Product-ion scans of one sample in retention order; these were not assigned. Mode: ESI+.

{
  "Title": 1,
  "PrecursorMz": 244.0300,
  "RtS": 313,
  "mz": [129.059,157.052,141.057,128.047,140.051,156.044,183.030,169.054,130.036,128.055,155.046,145.059,218.103,162.128,211.042,217.097,127.041,114.048],
  "intensity": [100,80,60,58,53,37,34,31,25,22,21,20,20,15,13,13,12,12]
}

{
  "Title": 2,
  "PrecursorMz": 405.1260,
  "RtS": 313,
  "mz": [130.076,224.112,157.079,211.112,246.187,364.194,108.090,145.080,221.138,180.109,342.985,347.149,135.082,388.247,213.057,223.103,239.065,275.163],
  "intensity": [100,73,71,70,64,57,56,52,49,46,46,46,44,44,44,42,42,42]
}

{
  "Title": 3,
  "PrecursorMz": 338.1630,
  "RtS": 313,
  "mz": [256.147,256.132,257.134,130.065,123.081,162.090,282.265,217.152,320.237,121.101,97.064,167.977,209.123,251.115,145.102,201.101,264.141,112.113],
  "intensity": [100,82,60,43,37,35,34,27,27,20,19,19,18,18,17,17,17,17]
}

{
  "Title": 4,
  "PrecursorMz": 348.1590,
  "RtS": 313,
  "mz": [333.174,123.080,307.157,291.164,250.131,107.088,149.101,70.070,308.165,163.114,221.136,152.105,166.082,261.151,318.095,160.079,317.077,291.127],
  "intensity": [100,95,89,73,71,53,48,46,44,43,40,39,39,38,38,34,34,33]
}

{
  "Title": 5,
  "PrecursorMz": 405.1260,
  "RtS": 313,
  "mz": [279.197,339.218,244.064,251.115,387.164,362.113,96.085,178.098,173.142,114.092,180.075,387.222,165.063,176.107,192.083,231.134,347.198,140.075],
  "intensity": [100,72,64,60,60,58,56,55,54,50,48,48,47,47,47,47,47,46]
}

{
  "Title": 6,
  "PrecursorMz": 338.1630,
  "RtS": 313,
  "mz": [256.135,257.132,162.093,112.112,234.137,229.132,310.142,185.099,309.166,114.095,208.122,240.105,228.080,251.113,176.073,303.239,281.134,162.106],
  "intensity": [100,24,22,17,15,14,12,12,11,10,10,9,9,9,9,9,8,8]
}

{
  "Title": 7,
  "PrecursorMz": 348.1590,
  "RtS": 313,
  "mz": [307.153,188.109,288.192,330.239,206.120,160.110,174.021,152.107,288.209,162.126,123.084,145.105,134.099,208.181,121.102,242.189,123.078,162.134],
  "intensity": [100,87,82,74,70,61,55,54,47,41,41,39,38,37,37,37,36,36]
}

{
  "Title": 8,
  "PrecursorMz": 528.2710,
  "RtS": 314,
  "mz": [351.252,269.176,374.179,392.183,349.139,352.153,277.224,229.144,393.198,249.229,345.059,511.297,528.264,379.096,227.172,352.253,431.213,392.194],
  "intensity": [100,80,56,44,40,40,32,28,27,25,24,24,24,22,21,21,21,20]
}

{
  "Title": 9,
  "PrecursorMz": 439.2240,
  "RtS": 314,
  "mz": [89.065,114.094,210.147,175.112,253.205,369.238,243.171,89.057,258.228,93.079,269.110,196.168,285.108,339.120,127.078,242.165,340.261,254.720],
  "intensity": [100,85,64,53,52,50,47,45,45,41,40,39,39,38,36,35,35,35]
}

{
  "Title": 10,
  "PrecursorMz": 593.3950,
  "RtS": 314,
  "mz": [346.101,593.402,521.869,520.878,521.364,464.343,465.324,408.293,346.116,521.380,584.910,465.355,114.092,407.793,584.412,155.118,472.861,512.867],
  "intensity": [100,86,66,61,47,45,41,40,36,36,26,26,25,21,20,19,18,17]
}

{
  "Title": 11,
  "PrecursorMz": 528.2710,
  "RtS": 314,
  "mz": [269.175,351.266,392.177,229.146,277.217,351.248,392.193,259.209,431.232,228.162,114.092,432.225,366.175,207.070,352.152,469.163,474.276,149.139],
  "intensity": [100,73,65,53,47,45,38,26,24,22,22,21,21,19,18,18,17,17]
}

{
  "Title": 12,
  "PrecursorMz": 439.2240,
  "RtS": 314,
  "mz": [439.229,133.096,114.089,133.086,340.259,130.057,304.153,89.058,89.067,105.042,230.226,95.088,135.081,323.240,276.177,168.146,363.216,231.100],
  "intensity": [100,40,36,33,31,30,28,27,25,25,24,22,20,20,19,19,19,18]
}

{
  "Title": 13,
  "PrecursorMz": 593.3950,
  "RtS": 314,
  "mz": [346.106,521.373,464.831,593.403,520.877,408.794,521.864,343.267,114.092,351.246,341.254,411.108,407.797,529.874,465.329,464.338,584.420,585.398],
  "intensity": [100,76,62,60,51,31,28,24,22,22,22,22,21,21,18,16,15,15]
}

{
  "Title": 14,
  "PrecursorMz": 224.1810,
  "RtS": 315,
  "mz": [209.120,208.112,142.135,208.123,210.126,100.112,142.145,97.969,114.098,96.080,141.080,194.109,195.110,131.061,194.095,210.140,137.098,182.093],
  "intensity": [100,65,48,24,16,11,8,6,5,4,4,4,3,3,3,3,3,3]
}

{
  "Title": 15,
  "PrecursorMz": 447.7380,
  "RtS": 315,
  "mz": [144.077,133.086,89.059,89.064,177.112,133.094,447.743,221.137,114.096,273.144,122.063,287.150,425.731,166.086,160.086,351.276,431.209,112.118],
  "intensity": [100,94,61,52,48,47,31,29,26,25,23,19,18,17,16,16,14,14]
}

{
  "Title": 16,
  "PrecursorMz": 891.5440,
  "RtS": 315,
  "mz": [891.540,737.441,736.936,737.935,832.509,736.966,787.498,419.148,81.041,429.238,604.421,786.464,751.297,768.290,738.445,832.040,677.428,886.811],
  "intensity": [100,5,5,2,2,1,1,1,1,1,1,1,1,1,1,1,1,1]
}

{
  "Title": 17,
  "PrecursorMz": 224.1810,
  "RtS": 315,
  "mz": [209.119,208.112,208.121,210.122,142.138,142.130,210.137,100.114,194.100,196.118,195.102,111.085,137.069,79.052,114.093,152.071,158.067,182.102],
  "intensity": [100,67,32,14,11,9,8,6,6,5,5,4,4,4,4,4,3,3]
}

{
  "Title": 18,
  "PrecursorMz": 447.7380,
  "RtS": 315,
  "mz": [447.738,133.085,177.110,144.076,89.058,144.095,252.192,287.056,133.096,113.057,347.210,166.089,157.068,425.726,177.124,279.232,135.086,322.119],
  "intensity": [100,86,78,68,58,49,48,48,46,42,37,36,29,28,28,27,26,26]
}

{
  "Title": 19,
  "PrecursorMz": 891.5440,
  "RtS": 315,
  "mz": [891.541,737.442,736.943,737.958,430.239,737.420,860.359,807.178,429.242,866.556,296.174,617.056,831.331,875.286,830.541,743.712,604.194,737.923],
  "intensity": [100,7,7,5,3,2,2,2,2,2,2,2,1,1,1,1,1,1]
}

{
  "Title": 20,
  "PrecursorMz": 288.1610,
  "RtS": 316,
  "mz": [257.109,174.130,256.100,256.111,175.129,258.112,175.140,230.120,130.062,173.118,172.084,206.134,258.124,146.074,270.150,259.121,122.041,255.088],
  "intensity": [100,67,14,10,8,7,6,6,5,5,5,4,4,3,3,3,3,3]
}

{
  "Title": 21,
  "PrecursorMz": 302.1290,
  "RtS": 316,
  "mz": [271.109,270.107,271.121,145.078,272.120,108.089,239.129,109.103,187.101,221.124,272.103,175.118,145.088,238.139,221.136,222.162,284.205,113.065],
  "intensity": [100,49,24,24,18,10,7,6,5,5,5,5,5,4,4,4,4,4]
}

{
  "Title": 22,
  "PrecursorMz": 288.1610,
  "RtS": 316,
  "mz": [257.108,174.127,256.098,174.119,174.138,173.123,258.112,159.110,131.084,144.085,175.111,243.101,95.090,206.151,106.027,172.076,172.112,172.122],
  "intensity": [100,28,19,8,8,7,7,6,5,5,3,3,3,3,3,3,3,3]
}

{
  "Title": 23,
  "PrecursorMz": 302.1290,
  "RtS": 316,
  "mz": [271.107,270.104,271.119,145.073,272.117,145.081,189.174,243.101,111.084,170.077,161.095,121.082,95.087,170.067,135.101,137.099,183.102,95.082],
  "intensity": [100,85,43,30,20,13,12,12,10,9,8,7,7,6,6,6,6,6]
}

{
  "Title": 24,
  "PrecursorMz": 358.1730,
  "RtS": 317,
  "mz": [299.129,135.082,300.130,178.036,340.226,137.099,144.084,196.087,133.098,117.078,300.144,111.081,201.079,327.103,107.050,286.107,196.080,116.071],
  "intensity": [100,22,12,8,7,5,5,5,5,5,4,4,4,4,3,3,3,3]
}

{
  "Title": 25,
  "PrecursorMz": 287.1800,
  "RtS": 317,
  "mz": [123.058,106.031,174.130,106.025,205.131,173.122,78.036,105.043,123.081,106.039,174.123,186.126,109.047,242.195,272.097,270.185,120.079,120.085],
  "intensity": [100,28,26,19,18,17,13,11,11,11,9,8,8,8,7,7,7,7]
}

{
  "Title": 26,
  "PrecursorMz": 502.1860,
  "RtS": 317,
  "mz": [127.040,135.082,154.051,195.143,126.061,376.102,136.087,109.106,107.050,356.215,195.154,203.073,243.106,238.069,195.132,130.050,149.132,157.068],
  "intensity": [100,64,45,30,23,22,21,14,12,11,11,10,10,10,10,10,10,9]
}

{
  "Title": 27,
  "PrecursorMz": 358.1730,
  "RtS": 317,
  "mz": [299.130,135.086,300.140,300.126,105.074,217.140,294.221,135.077,211.115,121.068,328.250,176.076,123.084,196.094,340.238,98.096,137.098,107.053],
  "intensity": [100,29,16,11,9,8,7,7,6,6,6,6,5,5,5,5,5,5]
}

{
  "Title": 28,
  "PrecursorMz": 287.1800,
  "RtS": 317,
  "mz": [123.054,106.030,174.127,123.063,187.084,205.135,173.118,173.130,159.118,153.016,175.120,158.095,159.177,233.117,158.103,120.086,186.134,94.081],
  "intensity": [100,88,86,49,26,18,16,15,14,14,14,12,12,12,12,12,11,10]
}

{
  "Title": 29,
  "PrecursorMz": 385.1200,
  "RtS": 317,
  "mz": [281.098,213.075,195.062,299.115,250.056,158.098,367.192,114.096,293.130,365.242,125.104,132.081,303.163,330.137,120.073,196.078,107.094,223.142],
  "intensity": [100,64,54,46,24,21,18,18,18,16,16,16,16,16,15,14,14,14]
}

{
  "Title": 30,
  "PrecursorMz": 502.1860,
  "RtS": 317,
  "mz": [127.043,135.083,154.053,376.101,195.152,195.137,329.276,213.198,126.057,149.130,486.199,114.091,139.077,238.067,151.158,109.032,172.061,274.103],
  "intensity": [100,86,36,32,29,29,27,24,22,20,18,17,16,16,16,15,15,14]
}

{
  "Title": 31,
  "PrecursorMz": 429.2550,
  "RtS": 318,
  "mz": [270.209,114.093,207.065,146.067,265.107,186.069,348.163,158.096,159.110,236.107,365.171,184.136,271.216,411.185,226.192,390.140,298.095,265.095],
  "intensity": [100,41,26,24,22,18,15,15,12,12,11,11,11,11,10,9,9,8]
}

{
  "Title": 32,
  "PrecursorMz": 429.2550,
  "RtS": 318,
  "mz": [114.093,265.108,270.206,207.072,207.061,302.141,146.063,348.155,149.031,137.107,270.221,237.131,189.062,98.077,132.103,203.135,217.108,103.055],
  "intensity": [100,98,92,47,35,28,23,22,20,19,19,19,18,17,16,15,15,13]
}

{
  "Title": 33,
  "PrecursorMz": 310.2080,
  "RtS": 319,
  "mz": [292.228,293.230,264.233,80.051,192.139,274.219,194.154,264.199,174.126,94.066],
  "intensity": [100,13,10,5,5,5,3,2,2,1]
}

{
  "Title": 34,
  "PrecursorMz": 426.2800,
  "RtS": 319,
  "mz": [114.093,228.163,263.049,308.184,217.109,196.178,246.145,339.171,115.105,408.144,254.214,237.094,209.158,326.275,100.112,96.078,111.049,131.051],
  "intensity": [100,21,20,20,16,16,14,13,12,12,11,11,11,11,10,10,10,10]
}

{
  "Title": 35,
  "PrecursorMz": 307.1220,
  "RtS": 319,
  "mz": [290.218,261.099,249.108,289.231,290.231,290.203,189.140,149.024,165.112,261.114,189.074,222.071,93.073,247.082,203.158,171.054,192.145,125.097],
  "intensity": [100,34,30,28,28,27,25,22,22,21,20,20,19,19,18,18,18,17]
}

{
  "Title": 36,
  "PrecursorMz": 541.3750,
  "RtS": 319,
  "mz": [523.384,228.166,114.096,524.367,341.242,114.090,210.153,340.260,341.255,411.291,397.313,396.331,322.251,271.058,211.165,414.316,241.150,210.175],
  "intensity": [100,65,63,50,49,47,43,40,30,29,28,25,19,18,18,18,17,17]
}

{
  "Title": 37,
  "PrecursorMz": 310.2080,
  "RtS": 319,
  "mz": [292.227,293.231,264.232,192.136,274.217,80.049,194.156,174.128,80.055,264.195,210.153,236.202,124.114],
  "intensity": [100,16,10,5,4,4,2,2,2,1,1,1,1]
}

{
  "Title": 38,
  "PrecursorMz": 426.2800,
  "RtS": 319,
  "mz": [114.092,227.181,225.161,209.162,396.085,213.201,268.222,265.144,268.155,205.180,409.260,270.125,137.087,220.187,375.033,337.223,365.152,367.156],
  "intensity": [100,34,26,24,24,23,22,21,21,21,20,20,18,18,18,18,17,17]
}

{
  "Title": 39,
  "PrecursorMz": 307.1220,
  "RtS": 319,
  "mz": [290.213,261.108,235.162,70.065,189.056,235.124,226.127,260.109,177.055,179.126,248.081,275.099,121.067,129.070,207.052,135.097,262.224,289.229],
  "intensity": [100,65,41,32,29,29,28,27,27,26,26,26,25,25,24,23,23,23]
}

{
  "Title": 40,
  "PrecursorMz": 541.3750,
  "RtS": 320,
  "mz": [523.388,341.249,393.281,266.213,284.220,114.095,241.161,114.089,411.288,524.376,228.163,301.266,422.783,322.252,410.303,340.260,210.147,241.152],
  "intensity": [100,74,67,55,55,55,54,49,49,40,38,37,36,36,35,30,29,27]
}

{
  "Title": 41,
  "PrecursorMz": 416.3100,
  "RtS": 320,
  "mz": [215.129,239.168,223.173,143.108,216.134,125.099,277.219,97.105,81.070,199.132,239.157,161.132,99.081,95.086,135.080,321.252,147.119,240.174],
  "intensity": [100,16,10,9,8,8,5,5,5,4,4,4,3,3,3,3,3,3]
}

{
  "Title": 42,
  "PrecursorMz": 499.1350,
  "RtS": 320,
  "mz": [455.169,413.158,271.042,456.160,227.049,469.251,456.179,481.293,227.059,413.177,456.195,271.054,287.157,427.212,338.130,201.112,320.194,414.158],
  "intensity": [100,27,15,12,10,10,8,8,7,6,6,6,6,5,5,5,4,4]
}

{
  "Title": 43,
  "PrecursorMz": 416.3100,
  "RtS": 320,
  "mz": [215.129,239.167,143.108,125.098,97.100,109.101,223.169,277.219,155.110,99.082,321.248,149.131,95.090,216.129,133.105,199.132,216.140,109.107],
  "intensity": [100,21,11,10,7,7,6,5,5,5,4,4,4,4,4,3,3,3]
}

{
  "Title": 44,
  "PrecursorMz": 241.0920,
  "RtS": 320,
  "mz": [147.044,211.079,119.050,91.052,107.054,172.096,147.079,119.086,91.059,171.080,165.069,180.093,226.102,117.074,208.091,128.064,181.064,198.104],
  "intensity": [100,69,69,60,59,58,54,51,46,45,45,44,40,34,33,31,27,27]
}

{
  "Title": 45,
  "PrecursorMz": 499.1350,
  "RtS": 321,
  "mz": [455.168,413.157,456.169,271.046,456.189,271.036,469.253,227.062,414.152,414.171,185.047,315.130,337.683,272.101,413.187,262.132,410.212,186.104],
  "intensity": [100,27,15,12,8,8,7,6,6,5,4,4,4,4,4,4,4,4]
}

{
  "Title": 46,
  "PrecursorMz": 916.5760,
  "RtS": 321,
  "mz": [916.574,899.554,133.088,900.565,900.537,177.111,221.149,309.194,221.135,89.062,421.787,157.109,397.252,341.208,901.544,397.239,175.102,898.498],
  "intensity": [100,29,22,14,11,8,4,4,4,4,3,3,3,3,3,3,2,2]
}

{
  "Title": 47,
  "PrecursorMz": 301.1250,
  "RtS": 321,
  "mz": [147.081,241.123,135.082,119.053,107.051,147.046,119.084,107.044,226.105,223.112,171.083,122.096,242.133,183.078,210.057,211.077,135.088,199.108],
  "intensity": [100,79,19,15,14,10,9,9,8,8,7,7,6,6,6,5,5,5]
}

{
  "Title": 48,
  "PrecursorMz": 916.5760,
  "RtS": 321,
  "mz": [916.575,899.543,133.088,900.556,221.143,177.118,177.109,877.323,906.813,207.077,687.289,413.190,517.238,534.209,237.106,661.405,134.093,859.401],
  "intensity": [100,37,36,33,14,8,7,7,5,5,5,4,4,4,4,4,4,4]
}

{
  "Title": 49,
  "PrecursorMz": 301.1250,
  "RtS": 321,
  "mz": [147.080,241.122,171.083,147.088,107.050,241.131,242.129,226.096,301.123,198.107,119.085,119.050,147.044,199.088,172.086,213.127,136.081,267.213],
  "intensity": [100,83,46,44,34,34,30,21,20,20,19,18,16,16,15,14,14,13]
}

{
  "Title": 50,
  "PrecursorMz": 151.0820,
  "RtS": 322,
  "mz": [81.069,79.057,77.041,110.021,126.045,93.072,81.077,81.062,117.077,77.034,102.050,105.065,117.070,91.054,108.097,107.049,110.042,119.074],
  "intensity": [100,85,68,51,48,48,45,39,38,34,34,33,32,28,27,25,25,21]
}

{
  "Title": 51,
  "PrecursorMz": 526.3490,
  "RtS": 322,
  "mz": [210.153,268.215,114.091,381.299,209.165,341.248,397.790,508.218,491.252,434.694,336.234,323.231,206.070,324.750,151.992,331.758,323.244,411.150],
  "intensity": [100,48,39,37,26,24,23,17,16,16,15,14,14,14,13,13,13,12]
}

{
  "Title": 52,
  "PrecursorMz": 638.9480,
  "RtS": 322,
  "mz": [630.458,566.934,629.948,630.952,510.372,454.338,567.429,629.969,631.460,323.248,541.300,510.888,228.169,388.292,494.875,501.371,566.919,609.209],
  "intensity": [100,77,48,41,38,37,31,31,29,28,27,26,26,23,23,23,22,21]
}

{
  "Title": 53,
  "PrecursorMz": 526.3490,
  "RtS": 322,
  "mz": [210.151,114.092,302.109,228.165,422.144,324.757,155.130,453.353,381.308,200.165,341.248,268.715,136.118,270.209,268.218,510.269,331.743,351.164],
  "intensity": [100,49,37,35,33,30,27,27,26,24,23,22,21,21,19,18,17,17]
}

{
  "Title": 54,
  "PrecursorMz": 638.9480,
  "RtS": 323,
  "mz": [567.418,566.921,630.457,388.297,341.253,566.424,454.342,494.893,509.885,630.949,630.475,629.969,444.832,228.161,342.248,566.941,359.300,630.502],
  "intensity": [100,66,61,40,34,34,29,29,29,28,27,27,27,25,24,22,21,21]
}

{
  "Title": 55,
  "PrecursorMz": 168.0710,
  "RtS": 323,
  "mz": [127.056,115.052,115.062,139.057,100.044,129.076,140.054,101.039,153.068,168.071,127.037,141.071,141.077,142.067,141.065,166.062,84.052,93.071],
  "intensity": [100,45,35,29,23,20,18,18,18,17,16,16,16,16,13,12,8,8]
}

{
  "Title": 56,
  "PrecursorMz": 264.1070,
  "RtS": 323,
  "mz": [206.097,234.097,249.118,248.108,147.082,218.192,191.077,205.086,205.096,207.098,264.109,193.092,231.107,248.118,192.081,168.081,220.110,222.129],
  "intensity": [100,42,28,26,23,21,21,16,15,13,13,12,12,9,9,9,8,7]
}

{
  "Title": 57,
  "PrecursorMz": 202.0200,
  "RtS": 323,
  "mz": [132.045,174.056,156.047,146.061,128.046,120.047,146.023,104.049,128.055,133.051,105.038,90.035,104.056,162.055,146.072,133.045,77.045,77.038],
  "intensity": [100,56,29,27,16,15,15,10,8,8,7,6,5,5,5,5,5,4]
}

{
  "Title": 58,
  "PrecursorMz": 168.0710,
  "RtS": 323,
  "mz": [127.055,115.053,142.063,116.063,139.054,100.046,128.047,140.042,126.046,153.080,115.043,141.061,101.034,110.047,89.036,104.061,152.068,154.080],
  "intensity": [100,47,41,35,30,28,25,23,22,22,21,21,19,15,13,13,13,12]
}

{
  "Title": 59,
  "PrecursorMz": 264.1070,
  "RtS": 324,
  "mz": [206.096,234.093,218.193,147.084,205.094,220.114,249.115,206.110,193.088,180.082,248.105,207.105,192.080,167.075,130.070,191.070,232.112,234.106],
  "intensity": [100,46,43,38,28,23,21,19,18,14,14,13,12,11,11,11,11,10]
}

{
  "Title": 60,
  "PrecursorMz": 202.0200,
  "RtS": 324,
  "mz": [132.046,174.055,146.064,128.049,120.050,156.050,131.059,129.075,120.043,105.030,104.050,175.064,143.087,91.061,116.048,115.049,146.026,77.039],
  "intensity": [100,52,22,15,14,14,11,9,8,8,8,8,7,7,7,7,7,6]
}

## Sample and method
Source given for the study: cover crops
Preparation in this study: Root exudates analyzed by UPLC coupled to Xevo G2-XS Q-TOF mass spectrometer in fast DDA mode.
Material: root exudate
Project: CoverCrop RootExudates LCMS/MS DDA
Accession: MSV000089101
